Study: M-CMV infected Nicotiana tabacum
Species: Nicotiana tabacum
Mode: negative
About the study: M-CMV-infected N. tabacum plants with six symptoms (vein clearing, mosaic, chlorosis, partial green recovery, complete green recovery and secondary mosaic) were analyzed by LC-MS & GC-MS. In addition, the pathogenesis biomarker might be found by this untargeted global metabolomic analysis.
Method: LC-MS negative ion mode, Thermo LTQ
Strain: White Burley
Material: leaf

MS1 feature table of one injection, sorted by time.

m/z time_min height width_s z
270.3 5.93 1.6e3 3 -
411.4 5.93 1.5e3 11 -
807.6 5.93 1.3e3 7 -
933.3 5.93 1.3e3 3 -
453.6 5.93 8.8e2 6 -
464.9 5.93 4.0e3 3 1
822.5 5.93 3.0e3 5 -
909.2 5.93 2.8e3 5 -
264.4 5.93 1.3e3 15 -
642.4 5.93 1.1e3 4 -
830.8 5.94 3.2e3 3 -
528.6 5.94 2.1e3 2 -
170.1 5.94 1.4e3 7 -
434.7 5.94 1.3e3 12 -
512.6 5.94 1.3e3 6 -
854.2 5.94 1.2e3 6 -
912.3 5.94 1.2e3 3 -
494.5 5.95 4.4e3 3 -
507.7 5.95 3.9e3 19 -
495.5 5.95 3.6e3 4 -
167.1 5.95 3.6e3 46 -
819.4 5.95 3.5e3 10 -
328.7 5.95 3.3e3 7 -
343.4 5.95 2.6e3 15 -
548.7 5.95 1.7e3 5 -
220.4 5.95 1.3e3 9 -
307.4 5.95 1.2e3 20 -
303.5 5.95 1.2e3 6 -
743.0 5.95 8.7e2 4 -
396.5 5.96 5.5e3 3 -
665.6 5.96 3.6e3 2 -
656.9 5.96 2.2e3 6 -
695.9 5.96 2.1e3 7 -
936.4 5.96 1.9e3 3 -
733.7 5.96 1.5e3 6 -
134.1 5.96 3.6e3 41 -
640.1 5.96 2.0e3 5 -
704.8 5.96 1.8e3 4 -
891.0 5.96 1.7e3 6 1
830.2 5.97 2.7e3 6 -
